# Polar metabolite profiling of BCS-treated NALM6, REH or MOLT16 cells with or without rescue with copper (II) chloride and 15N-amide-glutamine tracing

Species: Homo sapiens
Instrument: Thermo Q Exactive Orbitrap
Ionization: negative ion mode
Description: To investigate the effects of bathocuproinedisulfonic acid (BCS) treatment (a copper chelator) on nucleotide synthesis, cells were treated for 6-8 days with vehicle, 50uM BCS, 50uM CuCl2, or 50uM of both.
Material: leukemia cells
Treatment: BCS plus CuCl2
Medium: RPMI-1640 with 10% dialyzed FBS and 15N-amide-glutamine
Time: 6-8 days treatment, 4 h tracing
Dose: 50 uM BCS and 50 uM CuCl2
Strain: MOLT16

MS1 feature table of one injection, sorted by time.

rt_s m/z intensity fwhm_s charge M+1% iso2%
628 106.042 2.0e5 16 - - -
630 112.990 9.2e5 4 - - -
630 228.997 7.6e5 7 - - -
630 421.025 4.1e5 7 - - -
630 140.037 3.7e5 9 - - -
630 227.962 2.6e5 6 - - -
630 439.036 2.0e5 3 - - -
630 128.982 1.9e5 7 - - -
630 146.984 1.8e5 7 - - -
630 185.113 1.7e5 7 - - -
630 229.012 1.6e5 6 - - -
630 418.057 1.5e5 10 - - -
631 399.042 1.6e6 7 1 17 -
631 277.944 1.5e6 5 - - -
631 71.014 1.2e6 12 - - -
631 184.026 6.2e5 7 - - -
631 88.012 6.0e5 10 - - -
631 119.000 5.0e5 7 - - -
631 166.016 4.1e5 9 - - -
631 147.038 3.8e5 7 - - -
631 218.031 3.4e5 6 - - -
631 191.012 3.0e5 4 - - -
631 183.972 2.9e5 6 - - -
631 191.030 2.8e5 6 - - -
631 129.016 2.7e5 7 - - -
631 141.021 1.9e5 9 - - -
631 205.000 1.8e5 6 - - -
631 122.993 1.6e5 9 - - -
631 102.028 1.5e5 10 - - -
631 168.014 1.5e5 7 - - -
631 110.993 1.5e5 7 - - -
631 183.014 1.4e5 15 - - -
633 245.972 2.2e6 3 1 6 4
633 426.955 1.8e6 4 1 18 9
633 302.052 1.4e6 3 - - -
633 80.965 1.4e6 9 - - -
633 161.011 9.0e5 7 - - -
633 88.988 7.3e5 9 - - -
633 100.041 7.3e5 9 - - -
633 172.959 6.9e5 7 - - -
633 140.013 6.2e5 7 - - -
633 152.990 5.8e5 7 - - -
633 440.999 5.8e5 5 1 15 -
633 76.970 5.7e5 9 - - -
633 96.970 5.6e5 7 - - -
633 74.025 5.6e5 10 - - -
633 294.083 5.4e5 7 1 14 -
633 88.004 5.3e5 7 - - -
633 119.037 5.1e5 9 - - -
633 72.993 4.9e5 7 - - -
633 110.026 4.8e5 24 - - -
633 106.024 3.9e5 7 - - -
633 103.004 3.9e5 9 - - -
633 277.057 3.8e5 6 1 16 -
633 379.033 3.8e5 4 1 14 -
633 98.025 3.7e5 9 - - -
633 381.049 3.7e5 5 1 15 -
633 95.980 3.7e5 9 - - -
633 257.982 3.7e5 3 - - -
633 129.032 3.5e5 7 - - -
633 363.038 3.4e5 3 1 17 -
633 321.047 3.4e5 7 - - -
633 382.063 3.2e5 3 - - -
633 233.012 3.0e5 5 - - -
633 106.997 3.0e5 7 - - -
633 96.978 2.8e5 7 - - -
633 438.983 2.5e5 6 1 20 -
633 130.016 2.5e5 7 - - -
633 168.985 2.5e5 7 - - -
633 229.977 2.3e5 7 - - -
633 116.037 2.2e5 9 - - -
633 86.025 2.2e5 10 - - -
633 335.044 2.1e5 3 - - -
633 114.021 2.0e5 10 - - -
633 116.985 2.0e5 6 - - -
633 232.925 1.9e5 3 - - -
633 129.060 1.9e5 6 - - -
633 112.006 1.8e5 7 - - -
633 191.013 1.8e5 6 - - -
633 266.999 1.8e5 4 - - -
633 335.074 1.7e5 7 - - -
633 193.009 1.7e5 7 - - -
633 456.994 1.7e5 6 - - -
633 232.047 1.6e5 3 - - -
633 185.988 1.6e5 7 - - -
633 455.086 1.6e5 10 - - -
633 208.047 1.5e5 6 - - -
633 310.989 1.4e5 6 - - -
633 364.053 1.4e5 3 - - -
633 82.041 1.4e5 9 - - -
633 294.994 1.4e5 5 - - -
634 437.019 9.6e5 7 1 15 2
634 366.068 5.4e5 7 1 19 -
634 453.994 2.5e5 6 1 21 -
634 459.001 2.1e5 6 - - -
634 574.091 1.7e5 7 1 15 -
634 82.030 1.5e5 12 - - -
639 245.972 2.2e6 3 - - -
639 302.052 1.6e6 2 1 11 4
639 426.955 1.5e6 2 - - -
639 391.033 1.5e6 3 - - -
639 424.043 1.1e6 3 - - -
639 306.986 8.4e5 3 1 12 -
639 426.058 6.4e5 6 - - -
639 408.047 6.1e5 3 - - -
639 294.084 6.0e5 6 - - -
639 437.019 4.4e5 3 - - -
639 228.997 4.3e5 3 - - -
639 320.063 3.1e5 6 - - -
639 255.234 3.0e5 3 - - -
639 381.049 2.9e5 6 - - -
639 323.063 2.7e5 10 - - -
639 154.982 2.0e5 16 - - -
639 305.052 1.8e5 3 - - -
640 401.058 7.0e5 5 - - -
640 383.048 5.8e5 5 - - -
640 367.052 5.1e5 5 - - -
640 419.069 4.8e5 6 - - -
640 366.068 3.7e5 6 - - -
640 385.063 3.4e5 5 - - -
640 201.005 6.5e5 6 - - -
640 71.014 5.9e5 6 - - -
640 74.025 5.6e5 6 - - -
640 129.032 3.7e5 4 - - -
640 119.037 3.1e5 4 - - -
640 86.025 2.8e5 4 - - -
640 91.022 2.3e5 4 - - -
640 168.985 2.2e5 4 - - -
640 119.000 2.0e5 4 - - -
640 106.024 1.9e5 4 - - -
640 116.037 1.8e5 4 - - -
640 106.997 1.7e5 4 - - -
640 99.020 1.7e5 4 - - -
640 98.967 1.7e5 4 - - -
640 178.993 1.7e5 4 - - -
640 130.016 1.7e5 4 - - -
640 73.030 1.4e5 4 - - -
640 81.046 1.4e5 4 - - -
640 112.006 1.4e5 4 - - -
642 382.063 3.4e5 6 1 20 -
642 257.982 3.2e5 9 1 15 -
642 364.992 2.3e5 6 - - -
643 154.949 2.3e5 9 - - -
645 392.017 8.8e5 9 - - -
645 349.023 8.1e5 9 1 11 -
645 394.032 6.4e5 4 - - -
645 376.021 6.2e5 9 - - -
645 361.023 5.2e5 9 - - -
645 351.038 4.5e5 9 1 16 -
645 578.961 3.6e5 4 1 30 15
645 333.028 3.3e5 9 - - -
645 348.027 1.6e5 9 - - -
645 360.027 1.6e5 12 - - -
648 177.005 2.2e6 8 - - -
648 96.970 5.8e5 8 - - -
648 76.970 5.5e5 6 - - -
648 106.024 4.6e5 6 - - -
648 95.980 4.0e5 6 - - -
648 369.032 3.3e5 3 1 14 -
648 387.042 1.4e5 5 - - -
649 115.005 1.1e6 9 - - -
649 161.047 2.4e5 12 - - -
649 243.063 2.2e5 8 - - -
651 363.002 1.9e6 9 1 12 -
651 393.013 1.7e6 6 - - -
651 319.012 6.0e5 9 1 10 -
651 273.074 4.9e5 11 1 12 -
651 362.006 4.5e5 9 - - -
651 345.058 3.8e5 12 1 13 4
651 318.016 1.6e5 11 - - -
651 445.054 1.5e5 9 - - -
654 365.037 5.3e5 5 1 16 -
654 465.089 2.1e5 11 1 16 -
655 127.005 7.6e5 15 - - -
655 170.995 7.4e5 5 - - -
655 192.053 2.3e5 11 - - -
655 155.994 1.8e5 14 - - -
657 306.986 5.2e5 11 - - -
657 382.064 3.4e5 7 1 16 -
657 338.074 2.5e5 10 - - -
657 154.949 2.4e5 12 - - -
657 292.068 1.4e5 3 - - -
658 87.009 1.6e6 8 - - -
658 88.988 1.1e6 8 - - -
658 136.035 9.0e5 4 - - -
658 172.959 4.3e5 9 - - -
658 190.037 2.6e5 12 - - -
658 130.016 2.0e5 7 - - -
658 146.047 2.0e5 7 - - -
658 119.037 1.5e5 7 - - -
660 425.039 1.4e6 10 1 15 -
660 83.025 6.3e5 4 - - -
660 164.058 6.1e5 7 - - -
660 109.042 5.1e5 6 - - -
660 257.982 5.0e5 4 - - -
660 364.992 4.3e5 4 1 18 -
660 255.234 3.4e5 4 1 22 -
660 157.013 3.2e5 4 - - -
660 106.042 3.0e5 4 - - -
660 364.053 2.5e5 12 - - -
